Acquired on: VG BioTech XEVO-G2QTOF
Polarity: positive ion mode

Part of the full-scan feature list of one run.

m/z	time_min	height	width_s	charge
98.513	6.74	4.0e2	1	-
113.965	6.74	5.6e2	1	-
89.501	6.74	3.5e2	1	-
199.991	6.75	6.1e2	4	-
199.988	6.75	5.3e2	3	-
140.996	6.76	4.8e2	2	-
98.512	6.78	3.7e2	2	-
109.023	6.78	3.4e2	2	-
111.986	6.79	3.9e2	4	-
96.961	6.79	3.9e2	1	-
158.004	6.79	4.2e2	4	-
159.965	6.79	5.2e2	4	-
171.150	6.79	4.7e2	3	-
201.973	6.80	3.9e2	1	-
96.963	6.80	3.8e2	1	-
186.983	6.81	5.0e2	2	-
158.002	6.81	3.5e2	1	-
159.965	6.82	4.7e2	1	-
110.522	6.82	3.9e2	2	-
241.885	6.82	3.5e2	2	-
199.991	6.83	5.0e2	1	-
116.072	6.84	5.3e2	1	-
171.151	6.84	4.6e2	1	-
186.984	6.84	4.7e2	1	1
98.514	6.84	3.6e2	1	-
158.004	6.84	3.7e2	2	-
182.963	6.85	4.5e2	2	-
91.504	6.85	4.3e2	2	-
223.990	6.86	3.7e2	3	-
154.991	6.86	6.7e2	2	-
186.980	6.86	4.2e2	2	-
113.017	6.86	5.0e2	1	-
89.509	6.87	5.9e2	1	-
116.069	6.87	5.6e2	1	-
159.964	6.87	3.6e2	2	-
159.967	6.88	3.7e2	2	-
111.984	6.88	3.9e2	1	-
141.984	6.88	3.9e2	5	-
171.151	6.88	4.5e2	1	-
158.004	6.89	4.3e2	2	-
143.958	6.89	3.7e2	1	-
156.969	6.90	3.5e2	2	-
137.988	6.91	4.4e2	1	-
116.071	6.91	4.4e2	4	-
171.147	6.91	3.5e2	1	-
141.983	6.92	5.4e2	2	-
113.965	6.92	6.0e2	7	-
186.982	6.93	5.1e2	1	-
89.509	6.93	4.6e2	1	-
182.964	6.94	3.8e2	1	-
186.987	6.94	3.5e2	0	-
110.521	6.95	5.0e2	2	-
171.994	6.96	5.4e2	1	-
110.525	6.96	3.7e2	2	-
241.885	6.96	4.7e2	2	-
228.200	6.96	4.8e2	1	-
156.966	6.97	3.9e2	2	-
675.273	6.97	3.5e2	1	1
174.958	6.98	3.4e2	2	-
154.990	6.98	5.1e2	1	-
111.986	6.98	3.9e2	1	-
113.017	6.98	4.9e2	2	-
112.520	6.99	5.1e2	3	-
171.991	7.00	4.5e2	1	-
158.003	7.00	4.8e2	2	-
159.965	7.00	4.7e2	1	-
137.988	7.00	3.9e2	2	-
201.978	7.00	3.8e2	2	-
98.513	7.01	4.9e2	1	-
113.021	7.01	3.5e2	1	-
193.161	7.01	3.5e2	1	-
116.070	7.01	4.5e2	3	-
116.073	7.01	5.6e2	5	-
102.129	7.02	3.9e2	1	-
186.984	7.02	3.6e2	1	-
241.885	7.02	5.3e2	2	-
154.991	7.03	6.4e2	3	-
141.962	7.03	5.5e2	1	-
137.988	7.03	5.3e2	3	-
96.963	7.03	3.8e2	1	-
89.503	7.03	3.9e2	1	-
141.984	7.03	3.7e2	1	-
113.018	7.03	4.7e2	4	-
110.522	7.04	5.4e2	3	-
193.163	7.04	3.8e2	1	-
211.169	7.04	3.4e2	1	-
186.980	7.04	5.0e2	2	-
158.004	7.04	4.2e2	3	-
193.160	7.05	4.9e2	2	-
159.964	7.05	4.2e2	3	-
154.990	7.05	4.1e2	1	-
130.009	7.05	3.5e2	0	-
116.070	7.06	4.3e2	2	-
211.167	7.06	3.8e2	1	-
112.520	7.06	4.8e2	1	-
171.150	7.06	3.7e2	3	-
171.993	7.06	5.2e2	1	-
175.148	7.07	3.5e2	2	-
90.504	7.07	6.3e2	2	-
182.964	7.07	4.2e2	1	-
98.514	7.07	5.7e2	1	-
186.983	7.07	3.9e2	2	-
110.526	7.08	3.4e2	1	-
90.509	7.09	5.0e2	0	-
199.988	7.09	4.2e2	1	-
110.522	7.09	4.0e2	1	-
159.966	7.09	3.4e2	1	-
186.983	7.10	4.0e2	2	-
91.504	7.10	3.6e2	3	-
126.972	7.11	3.5e2	1	-
193.159	7.12	3.9e2	1	-
90.498	7.12	3.5e2	1	-
91.504	7.12	4.7e2	1	-
116.070	7.12	4.5e2	1	-
241.884	7.13	3.4e2	2	-
113.018	7.14	5.0e2	1	-
199.989	7.14	6.8e2	1	-
140.997	7.14	3.5e2	1	-
156.967	7.15	4.1e2	2	-
171.153	7.15	3.7e2	1	-
137.991	7.15	3.5e2	1	1
165.983	7.16	3.4e2	1	-
154.991	7.16	6.7e2	9	-
171.149	7.16	3.8e2	2	-
91.507	7.17	3.4e2	2	-
116.069	7.17	3.4e2	0	-
241.882	7.17	4.5e2	1	-
199.990	7.18	5.1e2	2	-
171.993	7.18	4.8e2	4	-
113.964	7.18	6.0e2	2	-
141.984	7.18	4.5e2	4	-
110.524	7.18	3.7e2	1	-
201.977	7.19	3.6e2	3	-
186.984	7.19	4.7e2	2	-
91.503	7.20	4.2e2	1	-
90.508	7.20	8.0e2	2	-
137.988	7.21	5.2e2	11	-
91.505	7.21	4.4e2	2	-
110.522	7.21	5.5e2	2	-
154.993	7.21	4.3e2	1	-
116.069	7.21	4.7e2	1	-
113.018	7.22	6.2e2	2	-
282.913	7.22	3.3e2	1	-
241.889	7.23	4.1e2	1	-
91.502	7.23	3.6e2	1	-
199.989	7.23	4.2e2	2	-
102.129	7.24	4.3e2	1	-
154.993	7.24	5.9e2	2	-
186.983	7.24	4.4e2	2	-
110.522	7.25	5.6e2	1	-
116.072	7.25	5.0e2	2	-
130.009	7.25	4.3e2	2	-
182.964	7.25	3.8e2	4	-
171.150	7.25	4.2e2	1	-
159.965	7.26	3.9e2	4	-
91.505	7.26	4.1e2	1	-
90.504	7.26	6.7e2	1	-
156.990	7.26	3.4e2	0	-
171.994	7.26	5.3e2	3	-
241.885	7.26	4.0e2	4	-
102.129	7.27	4.4e2	2	-
141.985	7.27	4.2e2	3	-
186.981	7.27	5.4e2	2	-
96.962	7.27	3.5e2	6	-
140.997	7.30	4.4e2	1	-
98.514	7.30	4.4e2	2	-
156.967	7.31	6.1e2	1	-
90.501	7.31	6.6e2	1	-
112.520	7.31	5.9e2	1	-
158.004	7.32	4.2e2	8	-
141.987	7.32	3.8e2	1	-
935.918	7.32	3.4e2	1	-
140.999	7.32	3.4e2	1	-
154.991	7.32	6.5e2	9	-
137.988	7.33	4.3e2	6	-
174.958	7.33	3.5e2	2	-
214.091	7.33	4.6e2	2	-
112.522	7.33	4.2e2	1	-
223.991	7.33	3.6e2	2	-
141.985	7.34	4.5e2	1	-
140.995	7.34	4.3e2	1	-
89.502	7.34	4.1e2	1	-
91.504	7.34	3.5e2	1	-
241.888	7.35	4.7e2	2	-
182.962	7.35	3.3e2	1	-
110.522	7.36	6.4e2	1	-
171.994	7.36	5.2e2	4	-
199.989	7.36	5.1e2	3	-
169.978	7.36	7.3e2	2	-
91.504	7.36	4.0e2	3	-
113.965	7.38	5.6e2	2	-
112.517	7.38	3.6e2	1	-
241.884	7.39	3.4e2	3	-
113.017	7.39	5.6e2	1	-
96.961	7.39	3.9e2	1	-
169.980	7.39	7.8e2	1	-
137.988	7.39	4.3e2	2	-
112.520	7.40	6.0e2	1	-
102.129	7.40	3.4e2	1	-
140.998	7.40	4.8e2	3	-
111.985	7.40	4.4e2	1	-
90.504	7.41	8.2e2	2	-
171.994	7.41	4.6e2	3	-
98.513	7.41	4.2e2	2	-
156.968	7.41	4.2e2	1	-
182.964	7.41	3.4e2	3	-
199.989	7.42	4.3e2	1	-
91.505	7.44	4.3e2	1	-
199.992	7.44	4.3e2	1	1
156.966	7.45	3.6e2	1	-
141.000	7.45	3.4e2	1	-
154.995	7.45	4.0e2	1	-
158.004	7.45	4.7e2	3	-
110.523	7.46	4.2e2	2	-
186.982	7.46	5.0e2	2	-
228.274	7.46	3.6e2	1	-
111.986	7.46	3.7e2	2	-
171.150	7.47	4.0e2	1	-
113.016	7.47	5.1e2	1	-
116.072	7.47	5.8e2	1	-
137.989	7.47	3.5e2	2	-
223.990	7.48	3.6e2	1	-
140.996	7.48	4.2e2	10	-
113.018	7.49	5.1e2	2	-
186.984	7.49	3.7e2	2	-
154.991	7.51	5.9e2	3	-
158.004	7.51	3.5e2	4	-
159.965	7.51	4.1e2	2	-
186.982	7.51	5.0e2	2	1
96.963	7.52	3.5e2	1	-
113.020	7.53	4.1e2	1	-
141.985	7.53	4.5e2	4	-
113.017	7.53	5.5e2	1	-
158.004	7.53	4.0e2	1	-
156.967	7.54	4.2e2	1	-
137.989	7.54	4.1e2	3	-
241.883	7.55	4.7e2	1	-
182.965	7.55	3.6e2	1	-
241.886	7.55	3.8e2	1	-
98.513	7.56	4.7e2	3	-
199.987	7.56	4.1e2	1	-
165.984	7.56	3.8e2	1	-
284.912	7.56	3.6e2	2	-
113.018	7.56	5.3e2	2	-
113.966	7.57	3.5e2	1	-
96.961	7.57	3.6e2	1	-
184.963	7.57	3.8e2	1	-
171.993	7.57	4.5e2	2	-
186.980	7.57	4.1e2	2	-
241.883	7.58	3.3e2	1	-
102.128	7.59	4.2e2	2	-
91.505	7.59	4.5e2	1	-
156.992	7.60	4.0e2	2	-
90.504	7.60	7.1e2	1	-
199.989	7.61	5.1e2	3	-
128.953	7.62	6.1e2	1	-
110.522	7.62	4.6e2	2	-
159.964	7.63	3.9e2	4	-
241.884	7.63	4.6e2	2	-
186.982	7.63	6.1e2	1	-
116.072	7.63	4.1e2	6	-
169.973	7.64	4.3e2	1	-
201.976	7.65	3.5e2	1	-
169.978	7.65	6.5e2	1	-
171.151	7.65	4.2e2	1	-
140.995	7.65	4.2e2	1	-
98.513	7.66	3.5e2	4	-
169.979	7.67	5.3e2	2	-
284.913	7.67	4.1e2	1	-
171.994	7.68	5.0e2	2	-
99.513	7.68	3.8e2	1	-
141.984	7.69	5.1e2	5	-
91.505	7.69	4.8e2	0	-
126.973	7.70	3.5e2	1	-
112.520	7.70	7.4e2	2	-
171.150	7.71	4.2e2	1	-
199.989	7.71	3.4e2	1	-
137.988	7.71	4.8e2	1	-
241.885	7.71	5.5e2	1	-
154.993	7.71	4.6e2	1	-
171.995	7.73	4.5e2	1	-
158.003	7.73	5.8e2	1	-
223.989	7.73	3.9e2	4	-
99.513	7.73	3.6e2	2	-
245.079	7.73	6.5e2	3	-
199.988	7.73	3.9e2	2	-
156.991	7.73	4.2e2	1	-
169.979	7.73	6.8e2	4	-
245.080	7.74	7.8e2	3	-
186.984	7.74	3.8e2	2	-
113.963	7.75	4.2e2	1	-
141.984	7.75	4.1e2	2	-
284.912	7.75	3.6e2	1	-
110.521	7.75	6.0e2	1	-
186.980	7.76	5.0e2	1	-
112.520	7.76	5.1e2	1	-
91.503	7.76	5.4e2	1	-
171.993	7.77	4.6e2	1	-
178.059	7.77	4.2e2	3	-
98.513	7.77	5.2e2	1	-
199.991	7.77	4.9e2	1	-
110.523	7.78	4.2e2	1	-
182.962	7.78	4.0e2	1	-
91.505	7.79	6.0e2	1	-
137.989	7.79	4.6e2	3	-
154.991	7.79	6.0e2	3	-
158.004	7.79	4.3e2	3	-
171.150	7.79	3.8e2	3	-
90.502	7.79	3.6e2	2	-
140.997	7.82	4.2e2	4	-
241.881	7.82	4.1e2	2	-
159.966	7.82	3.4e2	3	-
112.520	7.82	6.1e2	4	-
90.497	7.82	3.8e2	2	-
186.982	7.82	6.0e2	3	-
102.129	7.83	4.4e2	3	-
241.886	7.83	4.1e2	2	-
171.148	7.83	3.8e2	3	-
98.513	7.83	3.6e2	1	-
223.989	7.84	4.9e2	1	-
116.073	7.84	6.0e2	1	-
137.990	7.84	3.7e2	2	-
137.987	7.84	3.9e2	2	-
110.524	7.85	4.4e2	1	-
130.008	7.87	3.6e2	1	-
223.991	7.87	4.2e2	0	-
110.521	7.88	4.9e2	1	-
186.981	7.89	6.6e2	1	-
172.171	7.89	3.4e2	1	-
223.991	7.90	5.5e2	0	-
91.505	7.90	4.3e2	5	-
241.887	7.91	3.9e2	1	-
186.983	7.91	4.8e2	1	-
199.988	7.91	4.7e2	2	-
112.518	7.92	4.4e2	2	-
241.884	7.92	4.7e2	2	-
110.522	7.92	3.7e2	1	-
131.534	7.92	3.7e2	3	-
112.521	7.93	5.6e2	2	-
113.965	7.93	4.6e2	1	-
186.983	7.94	5.2e2	4	-
116.072	7.94	4.7e2	2	-
171.994	7.94	4.7e2	3	-
140.995	7.94	4.4e2	2	-
186.977	7.94	4.1e2	1	-
171.147	7.94	3.9e2	2	-
91.508	7.95	3.7e2	1	-
171.151	7.95	4.6e2	1	-
165.986	7.95	3.9e2	2	-
182.963	7.95	3.8e2	1	-
199.988	7.96	5.4e2	2	-
284.913	7.96	3.5e2	1	-
169.978	7.96	5.3e2	3	-
159.965	7.96	3.8e2	2	-
141.984	7.97	5.5e2	1	-
182.965	7.97	4.3e2	1	-
171.995	7.99	4.0e2	1	-
158.004	7.99	3.4e2	4	-
140.994	7.99	3.5e2	1	-
141.983	7.99	5.0e2	1	-
98.513	8.00	3.9e2	1	-
154.991	8.00	5.3e2	2	-
241.885	8.00	4.3e2	2	-
1041.327	8.00	3.9e2	1	-
171.150	8.01	3.6e2	2	-
186.982	8.01	5.8e2	2	-
143.960	8.01	4.0e2	2	-
89.500	8.01	3.5e2	2	-
91.505	8.02	5.2e2	1	-
141.961	8.03	7.0e2	1	-
169.979	8.03	5.2e2	1	-
90.498	8.03	3.5e2	1	-
282.909	8.03	3.6e2	1	-
141.984	8.03	4.8e2	2	-
171.993	8.04	4.7e2	3	-
284.913	8.04	4.4e2	1	-
140.995	8.04	3.9e2	2	-
182.987	8.04	7.5e2	2	-
158.006	8.05	3.4e2	1	-
99.513	8.05	4.4e2	1	-
169.978	8.05	5.6e2	4	-
156.991	8.06	3.6e2	3	-
110.522	8.06	5.7e2	2	-
140.995	8.06	4.4e2	1	-
98.513	8.06	3.8e2	1	-
182.966	8.07	3.4e2	1	-
201.977	8.07	3.4e2	1	-
284.913	8.08	3.9e2	2	-
102.126	8.08	4.8e2	1	-
186.980	8.08	5.7e2	1	-
1045.080	8.08	3.3e2	1	-
171.993	8.09	4.8e2	1	-
182.986	8.09	7.6e2	6	-
171.151	8.09	4.8e2	1	-
223.988	8.09	3.8e2	1	-
169.978	8.10	6.8e2	1	1
110.522	8.10	5.4e2	1	-
91.505	8.10	6.2e2	3	-
140.996	8.11	4.6e2	3	-
154.992	8.11	4.6e2	3	-
